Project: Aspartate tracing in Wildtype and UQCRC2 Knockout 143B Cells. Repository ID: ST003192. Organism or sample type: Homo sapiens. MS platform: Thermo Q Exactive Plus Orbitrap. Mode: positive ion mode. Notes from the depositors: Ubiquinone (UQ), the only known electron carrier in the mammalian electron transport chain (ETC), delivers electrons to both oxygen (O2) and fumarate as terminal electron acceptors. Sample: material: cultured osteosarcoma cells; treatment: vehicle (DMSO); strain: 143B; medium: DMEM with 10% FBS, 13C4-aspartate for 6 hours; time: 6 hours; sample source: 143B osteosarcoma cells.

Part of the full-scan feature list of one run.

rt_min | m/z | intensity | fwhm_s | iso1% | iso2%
4.99 | 284.294 | 5.3e4 | 49 | - | -
4.99 | 267.195 | 4.6e4 | 40 | - | -
4.99 | 124.112 | 4.6e4 | 13 | - | -
4.99 | 212.112 | 4.0e4 | 10 | - | -
4.99 | 281.247 | 2.9e4 | 26 | - | -
5.02 | 213.138 | 8.3e4 | 22 | - | -
5.02 | 126.066 | 6.6e4 | 86 | - | -
5.02 | 228.196 | 6.3e4 | 83 | - | -
5.02 | 153.139 | 5.0e4 | 17 | - | -
5.02 | 141.139 | 4.3e4 | 20 | - | -
5.02 | 115.123 | 3.7e4 | 25 | - | -
5.02 | 115.112 | 3.6e4 | 28 | - | -
5.02 | 92.058 | 3.4e4 | 6 | - | -
5.02 | 252.144 | 2.6e4 | 10 | - | -
5.04 | 129.102 | 2.8e5 | 23 | - | -
5.04 | 219.185 | 7.8e4 | 116 | - | -
5.04 | 216.123 | 5.4e4 | 80 | - | -
5.04 | 127.073 | 4.2e4 | 16 | - | -
5.04 | 124.040 | 4.1e4 | 33 | - | -
5.04 | 197.165 | 3.9e4 | 19 | - | -
5.04 | 134.118 | 3.2e4 | 17 | - | -
5.06 | 346.090 | 5.0e4 | 19 | - | -
5.06 | 274.216 | 4.1e4 | 23 | - | -
5.06 | 174.076 | 3.8e4 | 10 | - | -
5.06 | 393.296 | 3.8e4 | 19 | - | -
5.09 | 156.065 | 1.3e5 | 20 | - | -
5.09 | 171.143 | 5.0e4 | 17 | - | -
5.09 | 202.122 | 3.5e4 | 20 | - | -
5.11 | 201.123 | 4.1e4 | 23 | - | -
5.11 | 129.070 | 3.9e4 | 12 | - | -
5.11 | 212.033 | 3.8e4 | 12 | - | -
5.11 | 151.112 | 3.6e4 | 15 | - | -
5.11 | 163.123 | 3.6e4 | 12 | - | -
5.11 | 206.117 | 3.0e4 | 12 | - | -
5.11 | 97.040 | 2.7e4 | 10 | - | -
5.14 | 345.086 | 1.8e5 | 28 | - | -
5.14 | 139.098 | 1.7e5 | 17 | - | -
5.14 | 294.154 | 6.2e4 | 35 | - | -
5.14 | 137.096 | 5.5e4 | 48 | - | -
5.14 | 195.138 | 5.2e4 | 28 | - | -
5.14 | 222.148 | 4.1e4 | 12 | - | -
5.14 | 109.065 | 3.2e4 | 10 | - | -
5.14 | 111.081 | 3.0e4 | 13 | - | -
5.16 | 141.066 | 2.6e5 | 17 | - | -
5.16 | 262.165 | 1.6e5 | 16 | - | -
5.16 | 223.096 | 5.0e4 | 9 | - | -
5.16 | 128.954 | 4.5e4 | 12 | - | -
5.16 | 134.071 | 4.4e4 | 17 | - | -
5.16 | 136.084 | 3.5e4 | 10 | - | -
5.16 | 275.091 | 3.4e4 | 9 | - | -
5.16 | 338.341 | 3.0e4 | 13 | - | -
5.18 | 144.065 | 1.2e5 | 19 | - | -
5.18 | 208.064 | 7.1e4 | 19 | - | -
5.18 | 124.041 | 5.3e4 | 15 | - | -
5.18 | 271.226 | 4.6e4 | 32 | - | -
5.18 | 156.077 | 4.0e4 | 17 | - | -
5.18 | 177.127 | 3.9e4 | 33 | - | -
5.18 | 286.958 | 3.7e4 | 15 | - | -
5.18 | 447.160 | 3.6e4 | 19 | - | -
5.18 | 184.133 | 3.0e4 | 7 | - | -
5.21 | 120.066 | 4.4e4 | 16 | - | -
5.21 | 656.251 | 3.9e4 | 13 | - | -
5.21 | 324.216 | 3.8e4 | 12 | - | -
5.23 | 178.086 | 8.7e4 | 39 | - | -
5.23 | 446.167 | 7.8e4 | 84 | - | -
5.23 | 88.079 | 5.7e4 | 19 | - | -
5.23 | 89.073 | 5.0e4 | 22 | - | -
5.23 | 612.181 | 4.6e4 | 39 | - | -
5.23 | 148.133 | 4.2e4 | 13 | - | -
5.23 | 220.169 | 3.9e4 | 10 | - | -
5.23 | 134.060 | 3.2e4 | 17 | - | -
5.26 | 148.097 | 1.3e5 | 17 | - | -
5.26 | 277.199 | 9.5e4 | 270 | - | -
5.26 | 140.070 | 6.6e4 | 32 | - | -
5.26 | 90.018 | 4.4e4 | 28 | - | -
5.26 | 242.284 | 3.3e4 | 10 | - | -
5.28 | 137.046 | 1.8e5 | 17 | - | -
5.28 | 183.113 | 7.1e4 | 19 | - | -
5.28 | 126.055 | 5.0e4 | 177 | - | -
5.28 | 186.149 | 3.7e4 | 12 | - | -
5.28 | 192.102 | 3.7e4 | 13 | - | -
5.28 | 124.112 | 3.4e4 | 14 | - | -
5.31 | 132.096 | 1.8e5 | 16 | - | -
5.31 | 212.081 | 1.2e5 | 23 | - | -
5.31 | 132.095 | 1.0e5 | 19 | - | -
5.31 | 228.123 | 9.9e4 | 59 | - | -
5.31 | 132.089 | 9.2e4 | 9 | - | -
5.31 | 424.185 | 5.1e4 | 17 | - | -
5.31 | 212.112 | 4.7e4 | 16 | - | -
5.31 | 122.096 | 3.9e4 | 29 | - | -
5.31 | 245.149 | 3.7e4 | 22 | - | -
5.33 | 203.102 | 1.9e5 | 20 | - | -
5.33 | 213.094 | 1.7e5 | 93 | - | -
5.33 | 186.076 | 1.2e5 | 16 | - | -
5.33 | 114.055 | 9.9e4 | 45 | - | -
5.33 | 94.065 | 9.5e4 | 32 | - | -
5.33 | 786.598 | 8.2e4 | 20 | - | -
5.33 | 210.112 | 5.4e4 | 48 | - | -
5.33 | 387.153 | 5.3e4 | 25 | - | -
5.33 | 552.185 | 5.1e4 | 28 | - | -
5.33 | 421.199 | 4.2e4 | 28 | - | -
5.33 | 102.055 | 4.2e4 | 10 | - | -
5.33 | 782.566 | 4.1e4 | 19 | - | -
5.33 | 212.196 | 3.3e4 | 19 | - | -
5.35 | 760.584 | 2.2e5 | 39 | 45 | 17
5.35 | 168.069 | 1.1e5 | 132 | - | -
5.35 | 249.185 | 4.6e4 | 19 | - | -
5.35 | 217.118 | 4.3e4 | 6 | - | -
5.35 | 206.154 | 3.6e4 | 16 | - | -
5.38 | 132.096 | 2.6e5 | 22 | - | -
5.38 | 209.092 | 1.8e5 | 17 | - | -
5.38 | 133.076 | 1.4e5 | 12 | - | -
5.38 | 192.065 | 1.1e5 | 17 | - | -
5.38 | 134.109 | 8.9e4 | 35 | - | -
5.38 | 321.111 | 6.9e4 | 28 | - | -
5.38 | 438.242 | 6.8e4 | 28 | - | -
5.38 | 450.210 | 6.6e4 | 22 | - | -
5.38 | 746.603 | 5.9e4 | 25 | - | -
5.38 | 308.279 | 5.1e4 | 23 | - | -
5.38 | 132.117 | 4.8e4 | 10 | - | -
5.38 | 132.052 | 4.7e4 | 10 | - | -
5.38 | 706.537 | 4.7e4 | 23 | - | -
5.38 | 295.226 | 3.8e4 | 16 | - | -
5.38 | 82.066 | 3.7e4 | 12 | - | -
5.38 | 185.082 | 3.3e4 | 16 | - | -
5.40 | 176.066 | 1.9e5 | 28 | - | -
5.40 | 502.410 | 1.9e5 | 35 | 39 | -
5.40 | 319.116 | 1.8e5 | 32 | - | -
5.40 | 341.098 | 1.2e5 | 30 | - | -
5.40 | 133.108 | 1.0e5 | 16 | - | -
5.40 | 260.124 | 7.2e4 | 14 | - | -
5.40 | 343.093 | 6.1e4 | 28 | - | -
5.40 | 222.148 | 4.6e4 | 20 | - | -
5.40 | 787.601 | 4.2e4 | 10 | - | -
5.40 | 496.253 | 4.1e4 | 10 | - | -
5.40 | 125.082 | 3.4e4 | 7 | - | -
5.43 | 416.260 | 1.9e5 | 28 | 34 | -
5.43 | 133.099 | 1.6e5 | 17 | - | -
5.43 | 326.192 | 1.4e5 | 28 | - | -
5.43 | 132.151 | 4.6e4 | 32 | - | -
5.43 | 210.079 | 4.5e4 | 38 | - | -
5.43 | 156.077 | 4.4e4 | 20 | - | -
5.43 | 261.121 | 3.7e4 | 10 | - | -
5.45 | 228.098 | 2.0e5 | 19 | - | -
5.45 | 236.124 | 1.3e5 | 41 | - | -
5.45 | 111.055 | 1.2e5 | 263 | - | -
5.45 | 732.551 | 8.9e4 | 22 | - | -
5.45 | 270.074 | 8.7e4 | 32 | - | -
5.45 | 221.092 | 8.7e4 | 25 | - | -
5.45 | 227.128 | 4.3e4 | 42 | - | -
5.45 | 181.059 | 4.2e4 | 32 | - | -
5.45 | 195.088 | 3.3e4 | 13 | - | -
5.48 | 132.098 | 2.8e5 | 7 | - | -
5.48 | 193.095 | 1.2e5 | 54 | - | -
5.48 | 365.159 | 1.0e5 | 29 | - | -
5.48 | 505.220 | 5.5e4 | 32 | - | -
5.48 | 758.567 | 5.5e4 | 33 | - | -
5.48 | 267.195 | 5.2e4 | 25 | - | -
5.48 | 173.128 | 5.2e4 | 30 | - | -
5.48 | 235.205 | 4.5e4 | 46 | - | -
5.48 | 174.076 | 4.5e4 | 20 | - | -
5.48 | 164.070 | 4.1e4 | 25 | - | -
5.50 | 229.170 | 2.6e5 | 7 | - | -
5.50 | 423.182 | 1.9e5 | 61 | - | -
5.50 | 461.138 | 1.1e5 | 39 | - | -
5.50 | 129.139 | 9.8e4 | 9 | - | -
5.50 | 115.123 | 7.0e4 | 10 | - | -
5.50 | 153.138 | 6.3e4 | 14 | - | -
5.50 | 128.143 | 6.1e4 | 64 | - | -
5.50 | 335.279 | 5.4e4 | 55 | - | -
5.50 | 141.102 | 4.4e4 | 22 | - | -
5.50 | 141.983 | 4.3e4 | 7 | - | -
5.50 | 122.081 | 4.1e4 | 39 | - | -
5.50 | 136.084 | 3.3e4 | 6 | - | -
5.50 | 212.074 | 3.0e4 | 7 | - | -
5.52 | 144.102 | 1.8e5 | 23 | - | -
5.52 | 300.120 | 7.0e4 | 16 | - | -
5.52 | 205.120 | 6.7e4 | 14 | - | -
5.52 | 291.253 | 6.6e4 | 356 | - | -
5.52 | 169.097 | 4.9e4 | 9 | - | -
5.52 | 227.139 | 4.8e4 | 38 | - | -
5.52 | 137.071 | 4.0e4 | 136 | - | -
5.52 | 458.383 | 3.8e4 | 12 | - | -
5.55 | 85.029 | 1.9e5 | 14 | - | -
5.55 | 192.175 | 3.2e4 | 10 | - | -
5.55 | 199.185 | 3.0e4 | 12 | - | -
5.57 | 76.076 | 2.2e5 | 14 | - | -
5.57 | 212.127 | 6.4e4 | 38 | - | -
5.57 | 192.102 | 4.3e4 | 23 | - | -
5.60 | 145.049 | 1.0e5 | 16 | - | -
5.60 | 158.081 | 7.1e4 | 88 | - | -
5.60 | 108.081 | 6.4e4 | 152 | - | -
5.60 | 143.154 | 6.3e4 | 54 | - | -
5.62 | 132.089 | 9.5e4 | 20 | - | -
5.62 | 132.118 | 7.2e4 | 30 | - | -
5.62 | 132.086 | 6.6e4 | 22 | - | -
5.62 | 86.104 | 4.8e4 | 13 | - | -
5.62 | 308.279 | 3.9e4 | 7 | - | -
5.64 | 176.143 | 5.6e4 | 75 | - | -
5.64 | 422.183 | 5.3e4 | 26 | - | -
5.64 | 234.185 | 5.3e4 | 123 | - | -
5.64 | 168.077 | 4.5e4 | 12 | - | -
5.64 | 256.175 | 4.0e4 | 25 | - | -
5.67 | 130.086 | 2.7e5 | 20 | - | -
5.67 | 514.312 | 8.7e4 | 39 | - | -
5.67 | 86.105 | 6.4e4 | 10 | - | -
5.67 | 198.087 | 5.0e4 | 13 | - | -
5.67 | 115.076 | 4.7e4 | 19 | - | -
5.67 | 285.165 | 3.8e4 | 10 | - | -
5.69 | 80.050 | 2.1e5 | 23 | - | -
5.69 | 118.082 | 1.9e5 | 19 | - | -
5.69 | 79.042 | 1.4e5 | 22 | - | -
5.69 | 370.233 | 1.2e5 | 38 | - | -
5.69 | 242.175 | 5.0e4 | 27 | - | -
5.69 | 152.057 | 4.5e4 | 19 | - | -
5.72 | 202.071 | 1.7e5 | 16 | - | -
5.72 | 257.053 | 1.6e5 | 14 | - | -
5.72 | 106.087 | 1.4e5 | 20 | - | -
5.72 | 201.087 | 1.3e5 | 17 | - | -
5.72 | 87.094 | 1.2e5 | 19 | - | -
5.72 | 82.066 | 5.0e4 | 19 | - | -
5.72 | 107.086 | 4.9e4 | 179 | - | -
5.72 | 124.040 | 4.8e4 | 48 | - | -
5.72 | 75.094 | 4.6e4 | 16 | - | -
5.72 | 217.107 | 4.6e4 | 16 | - | -
5.72 | 212.116 | 4.0e4 | 12 | - | -
5.72 | 251.185 | 3.8e4 | 33 | - | -
5.72 | 90.018 | 3.8e4 | 9 | - | -
5.72 | 137.025 | 3.3e4 | 12 | - | -
5.74 | 261.088 | 2.0e5 | 16 | - | -
5.74 | 222.116 | 7.6e4 | 52 | - | -
5.74 | 472.175 | 6.6e4 | 13 | - | -
5.74 | 253.216 | 6.4e4 | 48 | - | -
5.74 | 291.069 | 6.2e4 | 16 | - | -
5.74 | 118.099 | 5.3e4 | 12 | - | -
5.74 | 70.074 | 4.4e4 | 10 | - | -
5.74 | 183.074 | 4.2e4 | 25 | - | -
5.76 | 132.109 | 1.2e5 | 13 | - | -
5.76 | 277.061 | 1.2e5 | 17 | - | -
5.76 | 86.100 | 1.1e5 | 9 | - | -
5.76 | 298.154 | 9.5e4 | 16 | - | -
5.76 | 337.072 | 8.0e4 | 12 | - | -
5.76 | 177.134 | 7.9e4 | 16 | - | -
5.76 | 414.208 | 7.4e4 | 10 | - | -
5.76 | 131.053 | 5.9e4 | 29 | - | -
5.76 | 201.112 | 5.1e4 | 20 | - | -
5.76 | 101.071 | 4.4e4 | 14 | - | -
5.76 | 121.101 | 4.4e4 | 81 | - | -
5.76 | 209.154 | 4.3e4 | 14 | - | -
5.79 | 132.089 | 1.0e5 | 10 | - | -
5.79 | 303.122 | 5.5e4 | 9 | - | -
5.79 | 161.132 | 5.2e4 | 134 | - | -
5.79 | 391.283 | 4.1e4 | 25 | - | -
5.81 | 432.164 | 6.9e4 | 10 | - | -
5.81 | 127.073 | 6.0e4 | 26 | - | -
5.81 | 170.154 | 5.9e4 | 357 | - | -
5.81 | 195.138 | 5.7e4 | 28 | - | -
5.81 | 181.059 | 4.8e4 | 14 | - | -
5.84 | 137.046 | 2.3e5 | 19 | - | -
5.84 | 118.090 | 2.0e5 | 13 | - | -
5.84 | 248.149 | 1.8e5 | 14 | - | -
5.84 | 150.052 | 1.6e5 | 13 | - | -
5.84 | 182.118 | 6.0e4 | 113 | - | -
5.84 | 156.050 | 5.7e4 | 86 | - | -
5.84 | 183.095 | 5.6e4 | 64 | - | -
5.84 | 229.235 | 5.1e4 | 71 | - | -
5.84 | 261.121 | 4.6e4 | 20 | - | -
5.84 | 214.159 | 3.5e4 | 10 | - | -
5.86 | 119.083 | 1.6e5 | 16 | - | -
5.86 | 85.011 | 5.6e4 | 14 | - | -
5.86 | 307.043 | 5.4e4 | 14 | - | -
5.86 | 105.001 | 4.9e4 | 7 | - | -
5.86 | 186.149 | 4.8e4 | 87 | - | -
5.86 | 267.108 | 4.3e4 | 9 | - | -
5.88 | 141.066 | 2.7e5 | 16 | - | -
5.88 | 164.092 | 2.2e5 | 19 | - | -
5.88 | 120.091 | 1.2e5 | 10 | - | -
5.88 | 355.028 | 8.9e4 | 12 | - | -
5.88 | 151.056 | 6.8e4 | 19 | - | -
5.88 | 174.014 | 6.7e4 | 19 | - | -
5.88 | 171.141 | 5.4e4 | 128 | - | -
5.88 | 235.205 | 5.2e4 | 122 | - | -
5.88 | 410.067 | 5.1e4 | 9 | - | -
5.88 | 379.006 | 4.9e4 | 7 | - | -
5.88 | 117.057 | 4.5e4 | 13 | - | -
5.88 | 142.065 | 4.4e4 | 13 | - | -
5.88 | 184.133 | 3.8e4 | 32 | - | -
5.88 | 151.112 | 3.0e4 | 6 | - | -
5.91 | 190.107 | 2.2e5 | 110 | - | -
5.91 | 170.060 | 1.6e5 | 16 | - | -
5.91 | 229.170 | 1.5e5 | 14 | - | -
5.91 | 151.058 | 1.4e5 | 13 | - | -
5.91 | 383.115 | 6.8e4 | 17 | - | -
5.91 | 105.037 | 6.2e4 | 12 | - | -
5.91 | 685.201 | 5.5e4 | 35 | - | -
5.91 | 160.075 | 4.7e4 | 16 | - | -
5.91 | 186.222 | 3.7e4 | 9 | - | -
5.93 | 227.079 | 1.7e5 | 10 | - | -
5.93 | 249.061 | 1.3e5 | 20 | - | -
5.93 | 297.242 | 1.0e5 | 115 | - | -
5.93 | 194.022 | 9.6e4 | 17 | - | -
5.93 | 130.065 | 7.4e4 | 16 | - | -
5.93 | 417.065 | 7.0e4 | 17 | - | -
5.93 | 279.231 | 6.6e4 | 132 | - | -
5.93 | 371.192 | 6.5e4 | 14 | - | -
5.93 | 377.010 | 6.0e4 | 9 | - | -
5.93 | 143.073 | 5.7e4 | 17 | - | -
5.93 | 286.958 | 4.3e4 | 17 | - | -
5.93 | 268.139 | 4.0e4 | 36 | - | -
5.93 | 335.279 | 3.9e4 | 38 | - | -
5.93 | 367.197 | 3.4e4 | 17 | - | -
5.96 | 132.081 | 2.3e5 | 17 | - | -
5.96 | 243.053 | 1.1e5 | 17 | - | -
5.96 | 166.107 | 9.3e4 | 17 | - | -
5.96 | 227.043 | 6.2e4 | 13 | - | -
5.96 | 416.184 | 4.7e4 | 9 | - | -
5.96 | 213.112 | 4.3e4 | 58 | - | -
5.96 | 95.049 | 4.3e4 | 36 | - | -
5.96 | 134.117 | 3.3e4 | 10 | - | -
5.98 | 213.054 | 6.9e4 | 13 | - | -
5.98 | 175.119 | 3.8e4 | 15 | - | -
5.98 | 185.128 | 3.4e4 | 17 | - | -
6.01 | 211.069 | 2.2e5 | 16 | - | -
6.01 | 178.086 | 1.6e5 | 16 | - | -
6.01 | 115.054 | 7.5e4 | 33 | - | -
6.01 | 246.108 | 7.0e4 | 17 | - | -
6.01 | 267.195 | 4.8e4 | 36 | - | -
6.01 | 544.457 | 3.7e4 | 17 | - | -
6.01 | 196.097 | 3.4e4 | 16 | - | -
6.01 | 198.112 | 3.3e4 | 13 | - | -
6.01 | 212.164 | 3.2e4 | 20 | - | -
6.03 | 129.066 | 9.7e4 | 20 | - | -
6.03 | 171.076 | 7.3e4 | 22 | - | -
6.03 | 268.092 | 5.6e4 | 12 | - | -
6.03 | 194.154 | 5.1e4 | 57 | - | -
6.03 | 223.169 | 4.6e4 | 55 | - | -
6.03 | 251.185 | 4.4e4 | 47 | - | -
6.03 | 227.154 | 4.3e4 | 20 | - | -
6.03 | 256.175 | 3.8e4 | 38 | - | -
6.03 | 147.055 | 3.1e4 | 13 | - | -
6.05 | 126.055 | 6.0e4 | 136 | - | -
6.05 | 156.077 | 4.5e4 | 26 | - | -
6.05 | 99.056 | 4.3e4 | 13 | - | -
6.05 | 216.123 | 4.1e4 | 19 | - | -
6.05 | 162.112 | 3.8e4 | 17 | - | -
6.05 | 231.134 | 3.5e4 | 45 | - | -
6.08 | 138.055 | 1.6e5 | 20 | - | -
6.08 | 141.983 | 4.9e4 | 28 | - | -
6.08 | 656.251 | 4.0e4 | 7 | - | -
6.08 | 322.187 | 3.9e4 | 12 | - | -
6.08 | 686.200 | 3.4e4 | 13 | - | -
6.08 | 371.339 | 2.8e4 | 7 | - | -
6.10 | 217.107 | 5.0e4 | 17 | - | -
6.10 | 124.112 | 4.3e4 | 118 | - | -
6.13 | 170.117 | 1.2e5 | 23 | - | -
6.13 | 282.119 | 6.3e4 | 22 | - | -
6.13 | 176.037 | 6.1e4 | 19 | - | -
6.13 | 227.063 | 4.6e4 | 9 | - | -
6.13 | 220.169 | 3.6e4 | 12 | - | -
6.13 | 255.231 | 3.2e4 | 17 | - | -
6.13 | 160.116 | 2.8e4 | 9 | - | -
6.13 | 126.128 | 2.7e4 | 12 | - | -
6.15 | 192.024 | 9.0e4 | 15 | - | -
6.15 | 241.082 | 4.6e4 | 12 | - | -
6.18 | 258.108 | 2.5e5 | 20 | - | -
6.18 | 183.186 | 1.9e5 | 7 | - | -
6.18 | 229.170 | 9.9e4 | 15 | - | -
6.18 | 143.118 | 5.0e4 | 26 | - | -
6.18 | 199.096 | 3.6e4 | 15 | - | -
6.20 | 205.118 | 6.7e4 | 15 | - | -
6.20 | 280.090 | 4.4e4 | 15 | - | -
6.20 | 198.149 | 3.7e4 | 15 | - | -
6.20 | 205.082 | 3.6e4 | 9 | - | -
6.20 | 190.082 | 3.1e4 | 10 | - | -
6.22 | 128.954 | 8.3e4 | 25 | - | -
6.22 | 204.134 | 5.7e4 | 13 | - | -
6.22 | 148.060 | 4.7e4 | 13 | - | -
6.22 | 212.128 | 4.3e4 | 16 | - | -
6.22 | 141.102 | 3.8e4 | 33 | - | -
6.22 | 332.185 | 3.2e4 | 7 | - | -
6.25 | 220.118 | 1.5e5 | 10 | - | -
6.25 | 112.051 | 1.5e5 | 19 | - | -
6.25 | 391.284 | 3.8e4 | 20 | - | -
6.25 | 432.280 | 3.5e4 | 32 | - | -
6.25 | 186.222 | 3.1e4 | 12 | - | -
6.25 | 104.037 | 2.8e4 | 16 | - | -
6.27 | 124.041 | 9.0e4 | 29 | - | -
6.27 | 121.040 | 8.6e4 | 15 | - | -
6.27 | 295.129 | 6.4e4 | 16 | - | -
6.27 | 274.057 | 4.6e4 | 19 | - | -
6.27 | 228.098 | 4.1e4 | 16 | - | -
6.27 | 282.279 | 3.9e4 | 36 | - | -
6.27 | 222.148 | 3.9e4 | 61 | - | -
6.27 | 186.061 | 3.8e4 | 10 | - | -
6.27 | 181.059 | 3.4e4 | 26 | - | -
6.30 | 275.091 | 8.6e4 | 22 | - | -
6.30 | 212.033 | 6.3e4 | 28 | - | -
6.30 | 171.143 | 5.6e4 | 58 | - | -
6.30 | 324.216 | 4.9e4 | 41 | - | -
6.30 | 274.216 | 4.3e4 | 31 | - | -
